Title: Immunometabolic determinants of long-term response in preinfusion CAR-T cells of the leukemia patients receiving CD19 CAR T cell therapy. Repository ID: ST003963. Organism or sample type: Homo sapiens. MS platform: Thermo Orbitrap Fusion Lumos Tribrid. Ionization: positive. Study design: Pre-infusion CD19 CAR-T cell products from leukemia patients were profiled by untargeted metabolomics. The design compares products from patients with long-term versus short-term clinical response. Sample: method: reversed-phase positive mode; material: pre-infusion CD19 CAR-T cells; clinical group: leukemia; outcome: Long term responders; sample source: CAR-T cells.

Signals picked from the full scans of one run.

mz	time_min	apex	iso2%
155.1292	11.66	2.6e5	-
137.0821	11.68	6.1e5	-
1072.3071	11.68	2.5e5	-
593.4424	11.68	1.8e5	-
571.4290	11.69	2.2e5	-
529.4981	11.69	2.0e5	-
882.8121	11.70	1.4e6	-
780.3879	11.70	5.5e5	-
924.2702	11.70	4.3e5	-
776.2327	11.70	3.7e5	75
854.4065	11.70	3.7e5	-
851.2518	11.70	3.4e5	-
1074.3051	11.70	3.1e5	-
856.4057	11.70	2.8e5	-
1073.3076	11.70	2.7e5	-
928.4248	11.70	2.4e5	-
290.1600	11.70	2.0e5	-
140.0817	11.71	1.3e6	-
115.0501	11.71	2.9e5	-
112.0504	11.71	2.2e5	-
1146.3260	11.72	2.2e5	105
855.4077	11.73	2.8e5	-
549.4161	11.73	2.5e5	-
853.2492	11.73	2.0e5	-
1149.3237	11.73	1.9e5	-
241.1983	11.74	7.1e5	-
338.3419	11.74	7.1e5	-
483.4052	11.74	6.7e5	-
781.3891	11.74	4.1e5	-
284.2405	11.74	3.8e5	-
255.1776	11.74	2.8e5	-
257.1932	11.74	2.6e5	-
116.0525	11.74	2.5e5	-
149.0449	11.74	2.2e5	-
139.0749	11.74	2.1e5	-
857.4058	11.74	1.8e5	-
139.9878	11.75	3.1e5	-
156.0767	11.76	2.8e5	-
107.9667	11.77	5.2e5	-
1075.3050	11.77	2.8e5	-
782.3876	11.77	2.7e5	-
706.3691	11.77	2.3e5	-
942.2200	11.77	2.0e5	-
926.2685	11.78	3.1e5	-
277.9221	11.79	2.1e5	-
226.0122	11.79	1.8e5	-
935.8108	11.80	1.8e5	-
941.7200	11.81	2.3e5	-
920.2069	11.81	1.9e5	-
617.5143	11.82	3.0e5	-
602.5231	11.83	4.5e5	-
591.4988	11.83	3.1e5	-
963.7318	11.83	2.2e5	-
137.0959	11.83	1.9e5	-
890.7799	11.84	5.3e5	-
905.8349	11.84	4.6e5	-
343.1316	11.84	3.4e5	-
282.2792	11.84	2.0e5	-
898.1946	11.84	1.9e5	-
699.5961	11.85	4.1e5	-
128.1181	11.86	5.5e5	-
119.0815	11.86	1.9e5	-
192.9444	11.86	1.7e5	-
565.5670	11.87	9.4e5	-
512.4681	11.87	6.9e5	-
820.7394	11.87	3.9e5	-
867.5448	11.87	3.4e5	-
632.6343	11.87	3.2e5	-
936.8221	11.87	2.5e5	-
1149.0723	11.87	2.4e5	-
906.7728	11.87	2.3e5	-
796.7390	11.87	1.8e5	-
601.5196	11.88	1.4e6	-
575.5037	11.88	1.3e6	-
822.7548	11.88	9.8e5	-
538.5391	11.88	8.7e5	-
892.7956	11.88	6.8e5	28
720.5907	11.88	6.7e5	-
970.8642	11.88	6.4e5	29
551.5038	11.88	6.3e5	-
926.8367	11.88	6.0e5	-
846.7549	11.88	5.8e5	-
774.5407	11.88	5.7e5	-
910.8070	11.88	5.4e5	-
1014.8905	11.88	5.4e5	-
1058.9165	11.88	4.6e5	-
923.8390	11.88	4.4e5	-
857.7600	11.88	4.3e5	-
898.7863	11.88	4.3e5	-
549.4882	11.88	4.3e5	-
537.1664	11.88	4.1e5	-
908.7894	11.88	4.0e5	-
873.7578	11.88	3.7e5	-
736.5427	11.88	3.7e5	-
934.8070	11.88	3.5e5	-
619.5293	11.88	3.1e5	-
791.5395	11.88	2.9e5	-
883.7728	11.88	2.8e5	-
889.5290	11.88	2.6e5	-
743.5412	11.88	2.2e5	-
862.7867	11.88	2.0e5	-
871.7374	11.88	1.8e5	-
800.7135	11.88	1.7e5	-
522.3557	11.89	4.0e5	-
872.7706	11.89	3.9e5	-
882.7659	11.89	2.4e5	-
839.6349	11.89	1.9e5	-
610.1845	11.90	7.3e5	42
496.3401	11.90	4.7e5	-
123.0804	11.90	4.6e5	-
795.5723	11.90	3.6e5	-
502.2933	11.90	2.8e5	-
178.2840	11.91	1.2e6	-
736.5767	11.91	1.1e6	-
107.9667	11.91	8.3e5	-
357.1473	11.91	8.0e5	-
720.5537	11.91	5.5e5	-
828.7371	11.91	3.7e5	-
740.5220	11.91	3.7e5	-
750.5426	11.91	3.4e5	-
268.1041	11.91	3.2e5	-
610.6243	11.91	3.1e5	-
909.7980	11.91	2.4e5	-
946.8436	11.91	1.9e5	-
928.7724	11.91	1.8e5	-
746.5691	11.92	1.5e6	-
924.8404	11.92	3.1e5	-
611.6258	11.92	2.9e5	-
684.2033	11.92	2.7e5	-
918.8112	11.92	2.6e5	-
814.5345	11.92	2.3e5	-
524.2752	11.92	1.9e5	-
175.9543	11.92	1.9e5	-
371.1630	11.92	1.8e5	-
738.5070	11.92	1.8e5	-
807.5724	11.93	1.5e6	-
744.5542	11.93	1.5e6	-
812.6146	11.93	1.3e6	-
814.6879	11.93	1.3e6	-
768.5526	11.93	1.2e6	-
785.5840	11.93	1.2e6	-
802.7266	11.93	1.2e6	-
766.5372	11.93	1.1e6	-
785.6536	11.93	1.1e6	-
787.6684	11.93	9.3e5	-
759.6379	11.93	9.1e5	-
243.9418	11.93	9.0e5	-
814.6313	11.93	8.7e5	-
800.6159	11.93	7.9e5	-
836.6152	11.93	7.4e5	-
772.5846	11.93	6.8e5	-
730.5387	11.93	6.1e5	-
794.5679	11.93	5.6e5	-
792.5522	11.93	5.3e5	-
718.5382	11.93	4.9e5	-
878.6998	11.93	4.8e5	-
772.6219	11.93	4.7e5	-
764.5212	11.93	2.9e5	-
311.9293	11.93	2.7e5	-
779.5408	11.93	2.4e5	-
678.5072	11.93	2.3e5	-
625.5192	11.93	2.3e5	-
705.5266	11.93	2.2e5	-
882.6015	11.93	2.2e5	-
816.5502	11.93	2.1e5	-
859.6031	11.93	1.9e5	-
771.5135	11.93	1.8e5	-
811.6690	11.94	1.2e6	-
605.5501	11.94	1.1e6	-
752.5593	11.94	1.0e6	21
536.1657	11.94	9.5e5	-
801.6845	11.94	8.2e5	-
790.5368	11.94	7.6e5	-
796.5820	11.94	5.9e5	-
748.5277	11.94	5.3e5	-
742.5380	11.94	5.2e5	-
725.5577	11.94	4.8e5	-
184.0734	11.94	4.3e5	-
838.6304	11.94	3.9e5	-
702.5634	11.94	3.2e5	-
655.5658	11.94	3.2e5	-
538.1639	11.94	3.0e5	-
812.5190	11.94	2.7e5	-
528.3087	11.94	2.4e5	-
809.6514	11.94	2.0e5	-
651.5346	11.94	2.0e5	-
728.5216	11.94	1.9e5	-
216.9227	11.95	8.8e5	-
904.5910	11.95	8.6e5	-
706.5382	11.95	7.3e5	-
906.6050	11.95	7.2e5	-
644.6813	11.95	6.1e5	-
731.6068	11.95	5.9e5	-
768.5900	11.95	5.8e5	-
796.6232	11.95	3.7e5	-
781.6201	11.95	3.5e5	-
880.5880	11.95	3.2e5	-
880.6966	11.95	3.1e5	-
653.5500	11.95	2.9e5	-
773.6600	11.95	2.9e5	-
685.2038	11.95	2.6e5	-
757.6698	11.95	2.2e5	-
718.5739	11.95	1.9e5	-
716.5230	11.95	1.8e5	-
780.5530	11.96	1.5e6	-
902.6750	11.96	1.5e6	-
830.5680	11.96	1.5e6	-
837.6819	11.96	1.2e6	18
930.6975	11.96	1.1e6	-
613.6399	11.96	9.4e5	-
612.6285	11.96	9.0e5	-
887.5624	11.96	8.5e5	-
931.5281	11.96	8.0e5	-
829.7452	11.96	7.9e5	-
754.5364	11.96	7.9e5	-
835.6663	11.96	7.4e5	-
885.5460	11.96	6.8e5	-
924.6570	11.96	6.6e5	-
820.5252	11.96	5.8e5	-
850.5542	11.96	5.8e5	30
925.7431	11.96	5.6e5	-
854.5688	11.96	5.6e5	-
641.6626	11.96	5.5e5	-
907.5283	11.96	5.0e5	-
828.5517	11.96	4.9e5	-
729.6471	11.96	4.8e5	-
889.5779	11.96	4.7e5	-
727.6315	11.96	4.6e5	-
447.9042	11.96	4.4e5	-
852.7303	11.96	4.4e5	-
721.5940	11.96	4.2e5	-
935.5578	11.96	4.0e5	-
734.6003	11.96	4.0e5	-
807.6362	11.96	4.0e5	-
818.6388	11.96	3.8e5	-
794.6061	11.96	3.8e5	-
858.5983	11.96	3.7e5	-
901.6735	11.96	3.7e5	-
929.6947	11.96	3.7e5	-
833.6503	11.96	3.6e5	-
856.5824	11.96	3.4e5	-
218.9197	11.96	3.4e5	-
379.9166	11.96	3.3e5	-
918.5415	11.96	3.3e5	-
879.7006	11.96	3.2e5	-
732.5871	11.96	3.2e5	-
352.8977	11.96	3.2e5	-
932.7118	11.96	3.2e5	-
859.5305	11.96	3.1e5	-
772.5245	11.96	3.1e5	-
770.5089	11.96	3.0e5	-
737.5798	11.96	2.7e5	-
778.5744	11.96	2.6e5	-
840.6238	11.96	2.6e5	-
908.7159	11.96	2.5e5	-
147.1128	11.96	2.4e5	-
526.2919	11.96	2.3e5	-
938.8765	11.96	2.3e5	-
339.2895	11.96	2.3e5	-
878.5797	11.96	2.2e5	-
802.5363	11.96	2.2e5	-
515.8914	11.96	2.2e5	-
654.5540	11.96	2.1e5	-
311.9682	11.96	2.0e5	-
640.6550	11.96	2.0e5	-
751.5463	11.96	1.9e5	-
697.4781	11.96	1.9e5	-
798.6368	11.96	1.8e5	-
822.5971	11.96	1.8e5	-
1102.9426	11.96	1.7e5	-
130.1589	11.97	1.2e6	-
178.1227	11.97	9.1e5	-
897.7254	11.97	8.2e5	-
933.5432	11.97	7.9e5	-
895.7154	11.97	7.1e5	-
798.5410	11.97	6.5e5	-
194.1176	11.97	6.1e5	-
872.5386	11.97	5.5e5	-
218.2115	11.97	4.1e5	-
1001.5293	11.97	3.9e5	-
952.6786	11.97	3.7e5	-
142.1590	11.97	3.3e5	-
824.6459	11.97	3.1e5	-
796.5230	11.97	3.1e5	-
846.6268	11.97	1.7e5	-
294.9390	11.98	1.3e6	-
566.8888	11.98	1.1e6	-
114.0912	11.98	8.0e5	-
186.2217	11.98	7.1e5	-
634.8761	11.98	6.5e5	-
378.9005	11.98	5.4e5	-
214.2529	11.98	4.4e5	-
310.9129	11.98	3.8e5	-
146.9804	11.98	3.2e5	-
906.8356	11.98	2.6e5	-
846.5411	11.98	2.3e5	-
692.8354	11.98	2.2e5	-
540.8897	11.99	1.0e6	-
702.8639	11.99	8.5e5	-
446.8879	11.99	8.2e5	-
472.9021	11.99	6.3e5	-
838.8381	11.99	5.5e5	-
488.8732	11.99	5.2e5	-
420.8853	11.99	5.0e5	-
770.8509	11.99	4.5e5	-
556.8613	11.99	4.1e5	-
514.8752	11.99	4.1e5	-
744.8521	11.99	3.5e5	-
624.8496	11.99	3.4e5	-
821.5289	11.99	3.0e5	-
138.0912	11.99	2.9e5	-
152.0706	11.99	2.8e5	-
676.8644	11.99	2.7e5	-
582.8630	11.99	2.6e5	-
869.6990	11.99	2.5e5	-
718.8382	11.99	2.4e5	-
760.8237	11.99	2.2e5	-
140.0681	12.00	1.4e6	-
608.8772	12.00	9.3e5	-
124.0523	12.00	6.3e5	-
156.0421	12.00	4.0e5	-
876.5697	12.00	1.8e5	-
778.5371	12.01	3.6e5	-
152.0473	12.01	2.7e5	-
338.3420	12.02	9.9e5	-
178.2859	12.02	7.6e5	-
701.5598	12.02	6.9e5	-
704.5228	12.02	5.6e5	-
306.8950	12.02	4.3e5	-
675.5439	12.02	3.9e5	-
801.7238	12.02	3.8e5	-
707.5418	12.02	3.6e5	-
594.3771	12.02	3.1e5	-
724.5284	12.02	2.8e5	-
356.9092	12.02	2.0e5	-
744.5907	12.02	2.0e5	-
790.5729	12.02	1.9e5	-
689.5600	12.02	1.9e5	-
748.6156	12.02	1.8e5	-
288.9220	12.03	4.6e5	-
238.9074	12.03	2.0e5	-
415.3533	12.04	1.4e6	-
128.0192	12.04	8.4e5	-
220.9346	12.04	4.5e5	-
169.0457	12.04	1.8e5	-
486.4525	12.05	1.4e6	-
239.9667	12.05	1.4e6	14
140.9956	12.05	1.2e6	-
282.9050	12.05	8.8e5	-
143.9590	12.05	8.6e5	-
110.0086	12.05	7.8e5	-
154.0050	12.05	6.5e5	-
291.8898	12.05	6.2e5	-
257.9395	12.05	5.8e5	-
142.9911	12.05	5.5e5	-
214.9174	12.05	5.3e5	-
300.8780	12.05	4.7e5	-
512.4681	12.05	4.3e5	-
152.9471	12.05	4.0e5	-
293.8852	12.05	3.8e5	-
314.9437	12.05	3.7e5	-
185.9835	12.05	3.7e5	-
291.9277	12.05	3.5e5	-
161.9695	12.05	3.3e5	-
350.8925	12.05	3.3e5	-
259.9360	12.05	3.2e5	-
188.9787	12.05	3.1e5	-
129.9791	12.05	3.0e5	-
138.0273	12.05	3.0e5	-
421.8476	12.05	3.0e5	-
266.9277	12.05	2.8e5	-
369.9243	12.05	2.6e5	-
334.9132	12.05	2.5e5	-
112.5190	12.05	2.2e5	-
144.9568	12.05	2.2e5	-
368.8653	12.05	2.2e5	-
302.8736	12.05	2.1e5	-
171.0056	12.05	2.1e5	-
125.0379	12.05	2.0e5	-
332.9164	12.05	1.9e5	-
298.9660	12.05	1.9e5	-
165.1134	12.06	1.5e6	-
325.1885	12.06	1.4e6	-
178.1088	12.06	1.4e6	-
138.1025	12.06	1.4e6	-
139.0178	12.06	1.3e6	-
202.1085	12.06	1.3e6	-
163.0978	12.06	1.2e6	-
176.0931	12.06	1.1e6	-
136.0868	12.06	1.0e6	-
110.0712	12.06	1.0e6	-
275.9124	12.06	9.9e5	-
149.0823	12.06	9.3e5	-
128.1181	12.06	7.0e5	-
112.9783	12.06	6.6e5	-
122.0712	12.06	6.4e5	-
129.1022	12.06	5.1e5	-
143.9809	12.06	5.1e5	-
403.8751	12.06	4.7e5	-
399.7699	12.06	3.9e5	-
